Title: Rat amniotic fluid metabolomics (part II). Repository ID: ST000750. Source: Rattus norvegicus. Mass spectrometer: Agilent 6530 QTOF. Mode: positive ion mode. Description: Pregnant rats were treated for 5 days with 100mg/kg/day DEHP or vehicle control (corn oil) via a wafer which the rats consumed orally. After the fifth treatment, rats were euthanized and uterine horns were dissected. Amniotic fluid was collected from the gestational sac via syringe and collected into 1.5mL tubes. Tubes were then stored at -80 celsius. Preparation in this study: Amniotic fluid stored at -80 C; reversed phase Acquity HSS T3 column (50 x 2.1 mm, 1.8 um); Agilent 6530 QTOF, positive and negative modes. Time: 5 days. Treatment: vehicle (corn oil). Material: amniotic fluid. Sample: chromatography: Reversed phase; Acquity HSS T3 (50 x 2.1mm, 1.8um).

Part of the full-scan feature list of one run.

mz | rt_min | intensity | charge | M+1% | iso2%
110.009 | 0.50 | 8.3e5 | 1 | 15 | 14
151.036 | 0.50 | 3.7e5 | 1 | 18 | 14
223.990 | 0.50 | 4.9e4 | - | - | -
224.991 | 0.50 | 1.5e4 | - | - | -
146.166 | 0.51 | 2.3e5 | - | - | -
225.988 | 0.51 | 1.5e4 | - | - | -
129.138 | 0.51 | 1.1e4 | - | - | -
147.114 | 0.51 | 5.3e5 | 1 | 7 | 1
130.087 | 0.51 | 1.1e5 | 1 | 7 | -
203.224 | 0.51 | 6.8e4 | 1 | 13 | -
133.098 | 0.51 | 3.4e4 | - | - | -
215.088 | 0.51 | 1.6e4 | - | - | -
116.072 | 0.51 | 1.4e4 | - | - | -
84.082 | 0.51 | 1.2e4 | - | - | -
169.095 | 0.53 | 7.8e4 | 1 | 8 | -
272.945 | 0.53 | 1.9e4 | - | - | -
408.920 | 0.53 | 1.4e4 | - | - | -
373.045 | 0.53 | 1.1e4 | 1 | 24 | -
204.957 | 0.53 | 1.1e4 | - | - | -
509.020 | 0.53 | 1.0e4 | - | - | -
155.079 | 0.53 | 1.0e4 | - | - | -
327.052 | 0.54 | 1.0e5 | 1 | 9 | -
531.015 | 0.54 | 3.8e4 | 1 | 12 | -
463.027 | 0.54 | 3.2e4 | 1 | 11 | -
259.064 | 0.54 | 3.1e4 | 1 | 8 | -
702.865 | 0.54 | 3.0e4 | - | - | -
395.040 | 0.54 | 2.5e4 | 1 | 11 | -
770.852 | 0.54 | 2.4e4 | - | - | -
838.840 | 0.54 | 2.3e4 | - | - | -
599.002 | 0.54 | 2.2e4 | 1 | 14 | -
666.988 | 0.54 | 1.9e4 | - | - | -
802.963 | 0.54 | 1.5e4 | - | - | -
734.976 | 0.54 | 1.4e4 | - | - | -
906.829 | 0.54 | 1.2e4 | - | - | -
226.952 | 0.55 | 4.6e5 | 1 | 3 | 1
90.977 | 0.55 | 1.8e5 | - | - | -
158.964 | 0.55 | 1.3e5 | 1 | 3 | -
430.915 | 0.55 | 8.9e4 | 1 | 7 | -
362.927 | 0.55 | 7.7e4 | - | - | -
498.902 | 0.55 | 4.8e4 | - | - | -
566.890 | 0.55 | 4.0e4 | - | - | -
242.926 | 0.55 | 3.0e4 | - | - | -
634.878 | 0.55 | 2.7e4 | - | - | -
294.940 | 0.55 | 2.6e4 | - | - | -
191.077 | 0.56 | 1.1e5 | 1 | 7 | -
352.898 | 0.56 | 2.3e4 | - | - | -
317.023 | 0.56 | 1.3e4 | - | - | -
216.923 | 0.56 | 1.1e5 | - | - | -
427.152 | 0.56 | 4.3e4 | 1 | 17 | -
218.920 | 0.56 | 3.4e4 | - | - | -
359.164 | 0.56 | 1.6e4 | - | - | -
495.138 | 0.56 | 1.4e4 | - | - | -
527.250 | 0.57 | 1.5e4 | - | - | -
197.101 | 0.59 | 2.0e4 | - | - | -
221.164 | 0.62 | 1.9e5 | 1 | 11 | -
162.091 | 0.62 | 1.0e5 | 1 | 8 | -
147.055 | 0.62 | 6.9e4 | - | - | -
383.096 | 0.62 | 6.2e4 | - | - | -
104.087 | 0.62 | 5.7e4 | 1 | 6 | -
120.046 | 0.62 | 3.7e4 | - | - | -
147.086 | 0.62 | 3.5e4 | - | - | -
130.029 | 0.62 | 2.4e4 | - | - | -
205.043 | 0.62 | 2.1e4 | - | - | -
198.840 | 0.62 | 1.9e4 | - | - | -
196.843 | 0.62 | 1.8e4 | - | - | -
256.799 | 0.62 | 1.4e4 | - | - | -
74.042 | 0.62 | 1.2e4 | - | - | -
494.825 | 0.62 | 1.2e4 | - | - | -
254.801 | 0.62 | 1.2e4 | - | - | -
61.023 | 0.63 | 4.7e5 | 1 | 2 | -
193.132 | 0.63 | 6.7e4 | 1 | 10 | -
121.051 | 0.63 | 5.6e4 | - | - | -
260.990 | 0.63 | 3.0e4 | - | - | -
292.177 | 0.63 | 2.6e4 | 1 | 13 | -
177.112 | 0.63 | 2.4e4 | - | - | -
235.143 | 0.63 | 1.6e4 | - | - | -
318.948 | 0.63 | 1.6e4 | - | - | -
279.169 | 0.63 | 1.4e4 | - | - | -
378.905 | 0.63 | 1.2e4 | - | - | -
320.946 | 0.63 | 1.1e4 | - | - | -
257.125 | 0.64 | 7.3e4 | 1 | 12 | -
136.027 | 0.64 | 2.8e4 | - | - | -
180.992 | 0.64 | 1.2e4 | - | - | -
132.056 | 0.65 | 5.4e5 | 1 | 5 | -
249.134 | 0.65 | 1.0e5 | 1 | 11 | -
154.037 | 0.65 | 9.1e4 | - | - | -
320.208 | 0.65 | 3.8e4 | - | - | -
170.012 | 0.65 | 1.9e4 | - | - | -
90.036 | 0.65 | 1.9e4 | - | - | -
176.019 | 0.65 | 1.1e4 | - | - | -
138.033 | 0.66 | 1.5e5 | - | - | -
283.142 | 0.66 | 3.7e4 | - | - | -
160.014 | 0.66 | 3.6e4 | - | - | -
346.225 | 0.66 | 2.3e4 | - | - | -
365.088 | 0.66 | 1.7e4 | - | - | -
116.051 | 0.66 | 1.2e6 | - | - | -
70.049 | 0.66 | 2.4e5 | - | - | -
309.159 | 0.66 | 3.6e4 | - | - | -
527.144 | 0.66 | 1.0e4 | 1 | 23 | -
162.104 | 0.71 | 3.3e4 | 1 | 9 | -
236.990 | 0.71 | 7.1e4 | - | - | -
258.972 | 0.71 | 1.6e4 | - | - | -
472.982 | 0.71 | 1.1e4 | - | - | -
215.010 | 0.72 | 2.5e5 | 1 | 7 | -
175.110 | 0.72 | 3.6e4 | - | - | -
451.001 | 0.72 | 1.7e4 | - | - | -
429.019 | 0.72 | 1.6e4 | - | - | -
61.035 | 0.72 | 1.6e4 | - | - | -
147.068 | 0.73 | 1.9e4 | - | - | -
147.109 | 0.75 | 2.6e4 | - | - | -
135.003 | 0.80 | 4.2e4 | - | - | -
194.022 | 0.80 | 1.3e4 | - | - | -
130.050 | 0.84 | 2.8e5 | 1 | 6 | -
152.035 | 0.84 | 1.1e5 | - | - | -
84.044 | 0.84 | 2.6e4 | 1 | 5 | -
259.091 | 0.84 | 1.7e4 | - | - | -
174.015 | 0.85 | 1.5e4 | - | - | -
140.067 | 0.86 | 2.1e4 | 1 | 8 | -
118.085 | 0.86 | 1.4e6 | 1 | 6 | -
72.080 | 0.86 | 1.0e6 | 1 | 5 | -
55.054 | 0.86 | 2.3e4 | - | - | -
130.083 | 0.90 | 5.2e4 | - | - | -
204.118 | 0.91 | 2.7e4 | 1 | 12 | -
148.096 | 0.91 | 2.4e4 | 1 | 9 | -
112.049 | 0.91 | 2.3e4 | - | - | -
455.188 | 0.91 | 1.6e4 | - | - | -
407.189 | 0.91 | 1.4e4 | 1 | 23 | -
348.069 | 0.91 | 1.4e4 | 1 | 19 | -
250.078 | 0.91 | 1.3e4 | 1 | 14 | -
192.158 | 0.92 | 1.5e5 | 1 | 10 | 1
337.208 | 0.92 | 2.0e4 | - | - | -
315.226 | 0.92 | 1.1e4 | - | - | -
158.116 | 0.93 | 2.5e5 | 1 | 9 | -
180.097 | 0.93 | 2.8e4 | 1 | 17 | -
150.057 | 0.95 | 1.8e6 | 1 | 6 | 5
133.030 | 0.95 | 2.9e5 | 1 | 6 | -
104.051 | 0.95 | 1.6e5 | 1 | 6 | 4
204.062 | 0.95 | 6.1e4 | - | - | -
102.053 | 0.95 | 1.2e4 | - | - | -
182.199 | 0.96 | 8.6e4 | - | - | -
159.026 | 0.96 | 2.1e4 | - | - | -
56.049 | 0.96 | 1.7e4 | - | - | -
166.057 | 0.96 | 1.8e4 | - | - | -
154.046 | 0.97 | 2.5e4 | - | - | -
254.149 | 0.97 | 1.4e4 | - | - | -
280.136 | 0.97 | 1.0e4 | - | - | -
255.134 | 0.98 | 1.4e4 | 1 | 18 | -
132.073 | 0.98 | 1.3e4 | - | - | -
215.015 | 0.99 | 1.2e5 | 1 | 7 | -
166.066 | 0.99 | 2.1e4 | - | - | -
236.997 | 0.99 | 1.2e4 | - | - | -
318.118 | 1.00 | 1.2e4 | 1 | 20 | -
137.047 | 1.01 | 3.0e4 | - | - | -
123.055 | 1.04 | 3.6e5 | 1 | 7 | -
172.039 | 1.06 | 3.4e4 | - | - | -
152.031 | 1.12 | 2.6e4 | - | - | -
130.050 | 1.13 | 1.1e5 | 1 | 7 | -
84.044 | 1.13 | 1.1e4 | - | - | -
129.051 | 1.14 | 1.3e5 | - | - | -
132.071 | 1.19 | 1.0e4 | - | - | -
154.046 | 1.20 | 2.5e4 | - | - | -
228.082 | 1.25 | 1.4e4 | - | - | -
182.079 | 1.27 | 1.9e6 | 1 | 10 | 1
165.053 | 1.27 | 3.1e5 | 1 | 9 | 1
136.074 | 1.27 | 1.4e5 | 1 | 10 | -
204.061 | 1.27 | 6.1e4 | 1 | 11 | -
147.042 | 1.27 | 1.2e4 | 1 | 12 | -
123.044 | 1.28 | 1.5e4 | - | - | -
126.064 | 1.28 | 1.0e4 | - | - | -
402.126 | 1.39 | 1.0e4 | 1 | 20 | 15
86.097 | 1.46 | 2.4e6 | 1 | 6 | -
132.102 | 1.47 | 5.3e6 | 1 | 7 | -
432.239 | 1.47 | 2.2e4 | 1 | 23 | -
154.084 | 1.55 | 5.4e4 | 1 | 8 | -
134.107 | 1.55 | 3.6e4 | - | - | -
291.070 | 1.57 | 1.9e4 | - | - | -
131.076 | 1.65 | 1.0e5 | - | - | -
105.528 | 1.65 | 1.2e4 | - | - | -
169.049 | 1.74 | 2.1e4 | - | - | -
268.105 | 1.75 | 1.1e5 | - | - | -
269.103 | 1.75 | 1.9e4 | 1 | 15 | 2
154.050 | 1.77 | 3.5e4 | 1 | 7 | -
175.048 | 1.77 | 8.4e4 | - | - | -
153.066 | 1.77 | 8.4e4 | - | - | -
137.046 | 1.79 | 4.0e4 | - | - | -
291.070 | 1.81 | 2.0e4 | 1 | 16 | -
168.063 | 1.81 | 1.2e4 | - | - | -
162.058 | 1.83 | 1.1e6 | 1 | 7 | 4
141.959 | 1.98 | 1.9e4 | - | - | -
279.101 | 1.98 | 1.3e4 | 1 | 16 | 9
169.047 | 2.06 | 1.1e4 | - | - | -
297.102 | 2.07 | 1.1e4 | 1 | 18 | -
147.053 | 2.08 | 1.1e5 | - | - | -
125.071 | 2.08 | 1.8e4 | - | - | -
247.129 | 2.10 | 3.0e4 | 1 | 14 | 4
209.092 | 2.16 | 2.0e5 | 1 | 12 | 4
192.065 | 2.16 | 5.2e4 | 1 | 13 | 2
173.078 | 2.23 | 1.6e4 | - | - | -
367.150 | 2.25 | 2.7e4 | 1 | 21 | 4
84.960 | 2.31 | 2.4e4 | - | - | -
172.977 | 2.32 | 1.0e4 | - | - | -
279.101 | 2.34 | 1.1e4 | 1 | 16 | -
131.015 | 2.45 | 4.2e4 | 1 | 12 | -
247.093 | 2.45 | 1.5e4 | 1 | 15 | -
250.003 | 2.45 | 1.2e4 | 1 | 14 | -
166.052 | 2.47 | 6.7e6 | 1 | 12 | 1
120.048 | 2.47 | 1.5e6 | 1 | 9 | -
188.033 | 2.47 | 1.1e5 | 1 | 11 | -
149.025 | 2.47 | 6.1e4 | 1 | 11 | -
534.165 | 2.47 | 3.7e4 | 1 | 30 | 8
103.022 | 2.47 | 1.5e4 | - | - | -
556.147 | 2.47 | 1.1e4 | 1 | 33 | -
369.079 | 2.47 | 1.0e4 | 1 | 22 | -
132.102 | 2.65 | 1.4e4 | - | - | -
232.154 | 2.77 | 7.9e4 | 1 | 13 | 2
168.063 | 2.77 | 1.5e4 | - | - | -
311.124 | 2.79 | 1.4e4 | - | - | -
141.959 | 2.84 | 1.7e4 | - | - | -
239.093 | 2.96 | 2.5e4 | 1 | 7 | 4
200.072 | 3.12 | 1.6e4 | 1 | 13 | -
220.119 | 3.27 | 1.5e6 | 1 | 10 | 2
242.101 | 3.27 | 8.7e5 | 1 | 10 | 2
461.212 | 3.27 | 3.8e5 | 1 | 21 | 6
477.177 | 3.27 | 1.9e5 | 1 | 20 | 4
129.537 | 3.27 | 1.1e5 | 1 | 3 | 3
239.092 | 3.27 | 1.1e5 | 2 | 23 | -
258.067 | 3.27 | 3.8e4 | - | - | -
493.148 | 3.27 | 1.1e4 | 1 | 21 | 19
150.050 | 3.27 | 6.6e4 | 2 | 15 | -
483.193 | 3.27 | 1.7e4 | 1 | 24 | -
202.108 | 3.27 | 1.5e4 | 1 | 12 | -
130.039 | 3.27 | 1.2e4 | - | - | -
157.084 | 3.40 | 4.7e4 | 1 | 7 | -
146.117 | 3.43 | 1.4e4 | - | - | -
226.105 | 3.50 | 2.1e4 | - | - | -
227.080 | 3.57 | 6.9e4 | 1 | 14 | 43
409.188 | 3.57 | 4.6e4 | 1 | 29 | 89
146.061 | 3.57 | 1.2e4 | - | - | -
205.098 | 3.57 | 2.1e6 | 1 | 14 | 44
188.071 | 3.57 | 9.4e5 | - | - | -
189.070 | 3.57 | 5.0e5 | 1 | 11 | 1
207.217 | 3.57 | 5.8e4 | - | - | -
204.123 | 3.57 | 4.1e4 | - | - | -
159.092 | 3.57 | 1.4e4 | - | - | -
139.073 | 3.71 | 3.1e4 | - | - | -
215.096 | 3.75 | 1.1e4 | 1 | 16 | -
157.084 | 3.76 | 8.5e4 | 1 | 7 | -
220.120 | 3.86 | 2.7e5 | 1 | 13 | 1
242.102 | 3.86 | 1.6e4 | 1 | 13 | -
207.109 | 3.88 | 1.4e4 | 1 | 14 | -
195.114 | 4.13 | 1.3e4 | 1 | 12 | -
210.044 | 4.30 | 1.4e4 | 1 | 11 | -
157.084 | 4.33 | 1.8e4 | - | - | -
147.058 | 4.37 | 1.5e4 | 1 | 12 | -
136.074 | 4.45 | 1.4e5 | 1 | 7 | 1
114.092 | 4.45 | 6.6e4 | 1 | 10 | -
249.158 | 4.45 | 1.3e4 | 1 | 15 | -
298.098 | 4.46 | 3.4e4 | 1 | 17 | 6
246.170 | 4.56 | 2.1e4 | 1 | 15 | -
261.145 | 4.58 | 7.3e4 | 1 | 14 | 2
210.044 | 4.70 | 2.3e4 | - | - | -
183.099 | 4.84 | 1.5e4 | 1 | 10 | -
228.064 | 4.91 | 1.0e4 | - | - | -
172.977 | 4.95 | 1.2e4 | - | - | -
295.130 | 5.03 | 4.7e4 | 1 | 18 | -
84.960 | 5.12 | 4.3e4 | - | - | -
263.128 | 5.22 | 2.8e4 | 1 | 16 | 3
201.066 | 5.25 | 1.9e4 | 1 | 11 | 11
138.063 | 5.28 | 1.2e4 | - | - | -
121.051 | 5.28 | 8.3e5 | 1 | 7 | 1
139.062 | 5.28 | 8.0e5 | 1 | 7 | 1
120.054 | 5.30 | 1.2e4 | - | - | -
170.028 | 5.43 | 1.0e4 | - | - | -
413.144 | 5.64 | 1.5e4 | 1 | 22 | 5
245.096 | 6.27 | 1.7e4 | 1 | 16 | -
251.104 | 6.46 | 1.8e4 | 1 | 16 | -
197.116 | 6.62 | 1.2e5 | 1 | 10 | -
922.010 | 6.70 | 1.2e4 | - | - | -
283.134 | 7.40 | 1.0e4 | 1 | 23 | 10
211.144 | 7.67 | 1.2e4 | 1 | 12 | -
146.061 | 7.73 | 1.8e4 | 1 | 15 | 4
168.042 | 7.73 | 1.4e4 | - | - | -
219.099 | 8.29 | 1.1e4 | 1 | 19 | -
497.925 | 8.34 | 1.5e4 | 3 | 76 | -
213.566 | 8.49 | 1.3e4 | - | - | -
431.102 | 8.49 | 2.2e4 | 1 | 25 | 7
427.091 | 8.49 | 1.2e4 | - | - | -
267.139 | 8.50 | 7.7e4 | 1 | 20 | 3
329.140 | 8.51 | 4.6e5 | 1 | 19 | 3
283.134 | 8.51 | 2.1e5 | 1 | 19 | -
311.129 | 8.51 | 1.9e5 | 1 | 20 | 4
715.274 | 8.51 | 1.6e5 | 1 | 40 | 12
369.132 | 8.51 | 1.2e5 | 1 | 21 | 4
285.149 | 8.51 | 1.1e5 | 1 | 18 | 3
712.264 | 8.51 | 9.2e4 | 2 | 89 | -
366.124 | 8.51 | 6.7e4 | 2 | 45 | -
539.193 | 8.51 | 6.6e4 | 2 | 64 | -
343.155 | 8.51 | 4.0e4 | 1 | 24 | 6
364.176 | 8.51 | 2.9e4 | 1 | 22 | -
239.143 | 8.51 | 2.9e4 | 1 | 18 | -
386.636 | 8.51 | 2.9e4 | 2 | 50 | -
265.123 | 8.51 | 1.5e4 | 1 | 22 | -
234.079 | 8.52 | 3.4e4 | - | - | -
386.638 | 8.52 | 2.6e4 | 2 | 56 | -
203.079 | 8.52 | 1.9e4 | - | - | -
182.566 | 8.53 | 7.3e4 | 2 | 24 | -
212.086 | 8.54 | 1.9e4 | - | - | -
331.155 | 8.92 | 3.9e4 | 1 | 21 | -
303.160 | 8.92 | 2.9e4 | 1 | 21 | 4
235.087 | 8.93 | 1.7e4 | 2 | 27 | -
285.149 | 8.93 | 1.2e4 | 1 | 25 | -
185.115 | 10.05 | 3.2e4 | 1 | 11 | 2
229.142 | 10.22 | 7.4e4 | 1 | 11 | 2
229.141 | 10.37 | 6.9e4 | 1 | 12 | 1
233.079 | 10.65 | 4.9e4 | 1 | 12 | -
217.047 | 11.16 | 3.5e4 | 1 | 12 | -
172.977 | 13.30 | 2.0e4 | - | - | -
225.112 | 13.75 | 1.3e4 | 1 | 13 | -
241.142 | 14.16 | 2.4e4 | 1 | 14 | 3
209.116 | 14.16 | 1.3e4 | - | - | -
268.189 | 14.50 | 5.1e4 | 1 | 15 | 2
236.163 | 14.50 | 3.9e4 | 1 | 18 | 2
214.181 | 14.51 | 2.5e4 | 1 | 14 | 2
331.206 | 14.52 | 1.5e4 | - | - | -
399.180 | 14.53 | 5.1e4 | 1 | 26 | 4
317.138 | 14.54 | 1.1e4 | 1 | 22 | 6
261.111 | 14.56 | 1.1e4 | 1 | 16 | -
213.147 | 14.63 | 4.9e4 | 1 | 12 | 2
238.179 | 14.69 | 5.3e4 | 1 | 14 | 2
216.196 | 14.69 | 1.6e4 | 1 | 16 | -
245.080 | 15.00 | 1.6e4 | 1 | 15 | -
158.154 | 15.27 | 1.6e4 | 1 | 14 | -
180.136 | 15.27 | 1.6e4 | 1 | 12 | -
266.173 | 15.85 | 3.9e4 | 1 | 16 | 3
244.191 | 15.85 | 2.6e4 | 1 | 16 | -
226.180 | 15.85 | 1.9e4 | 1 | 19 | -
245.100 | 15.98 | 1.0e4 | - | - | -
282.205 | 16.16 | 2.5e5 | 1 | 15 | 2
228.196 | 16.16 | 1.5e5 | 1 | 15 | 1
250.178 | 16.16 | 1.4e5 | 1 | 14 | 2
161.096 | 16.16 | 1.0e4 | 2 | 17 | -
312.148 | 16.16 | 1.0e4 | 1 | 19 | -
141.959 | 16.34 | 3.4e4 | - | - | -
274.275 | 17.03 | 1.7e4 | 1 | 20 | -
333.168 | 17.32 | 3.0e4 | 1 | 18 | -
311.186 | 17.32 | 1.6e4 | 1 | 18 | 7
398.242 | 17.33 | 1.1e4 | 1 | 30 | 6
195.103 | 17.38 | 1.0e4 | - | - | -
290.270 | 17.45 | 1.0e4 | 1 | 20 | -
172.170 | 17.56 | 1.2e4 | 1 | 14 | -
519.330 | 17.89 | 1.0e4 | 1 | 33 | 11
239.162 | 17.98 | 6.3e4 | 1 | 13 | 2
239.162 | 18.18 | 2.5e4 | 1 | 14 | -
337.106 | 18.19 | 2.6e5 | 1 | 19 | 3
149.060 | 18.19 | 1.8e4 | - | - | -
616.178 | 18.29 | 3.6e5 | 1 | 41 | 9
684.164 | 18.29 | 2.4e4 | 1 | 44 | 12
614.175 | 18.31 | 2.5e4 | 1 | 40 | -
238.112 | 18.39 | 1.4e4 | 1 | 15 | -
158.998 | 18.57 | 1.4e4 | - | - | -
296.220 | 18.70 | 3.4e4 | 1 | 17 | 3
373.165 | 18.80 | 1.1e4 | 1 | 25 | -
249.183 | 18.86 | 4.0e4 | 1 | 16 | 3
310.236 | 18.86 | 2.0e4 | - | - | -
311.154 | 18.86 | 1.2e4 | 1 | 19 | -
191.179 | 18.86 | 1.2e4 | 1 | 19 | -
278.210 | 18.87 | 1.4e4 | 1 | 18 | 6
209.190 | 18.87 | 1.3e4 | 1 | 16 | -
144.586 | 18.87 | 1.1e4 | - | - | -
223.206 | 18.87 | 1.0e4 | - | - | -
519.330 | 18.94 | 1.2e4 | 1 | 36 | 8
249.183 | 19.12 | 3.9e4 | 1 | 16 | -
311.155 | 19.12 | 1.2e4 | 1 | 17 | -
191.180 | 19.12 | 1.1e4 | 1 | 17 | -
209.190 | 19.12 | 1.0e4 | 1 | 16 | -
331.189 | 19.39 | 1.4e4 | 1 | 22 | 8
273.183 | 19.54 | 1.4e4 | 1 | 16 | -
503.335 | 19.54 | 4.6e4 | 1 | 32 | 7
445.332 | 19.54 | 4.6e4 | 1 | 32 | 6
565.305 | 19.55 | 1.6e4 | 1 | 37 | 10
331.189 | 19.63 | 5.8e4 | 1 | 21 | 4
291.196 | 19.63 | 1.9e4 | 1 | 19 | -
235.170 | 19.71 | 2.5e4 | 1 | 18 | -
179.589 | 19.84 | 1.0e4 | 2 | 22 | -
252.128 | 19.86 | 1.1e4 | - | - | -
481.354 | 19.89 | 3.7e5 | 1 | 30 | 6
503.335 | 19.89 | 2.2e5 | 1 | 31 | 6
983.679 | 19.89 | 1.1e5 | 1 | 62 | 21
565.305 | 19.89 | 9.4e4 | 1 | 31 | 7
606.332 | 19.89 | 4.6e4 | 1 | 38 | 10
597.331 | 19.89 | 1.1e4 | 1 | 48 | 18
399.178 | 20.07 | 6.4e4 | 1 | 24 | 4
377.197 | 20.07 | 1.4e4 | 1 | 25 | -
249.185 | 20.08 | 1.4e4 | 1 | 17 | -
365.137 | 20.50 | 5.6e4 | 1 | 21 | 4
300.290 | 20.55 | 1.6e4 | 1 | 23 | -
355.227 | 20.58 | 1.3e4 | 1 | 24 | -
289.156 | 20.60 | 1.2e4 | 1 | 13 | -
301.142 | 20.68 | 2.4e5 | 1 | 17 | 2
279.161 | 20.68 | 2.8e4 | 1 | 18 | -
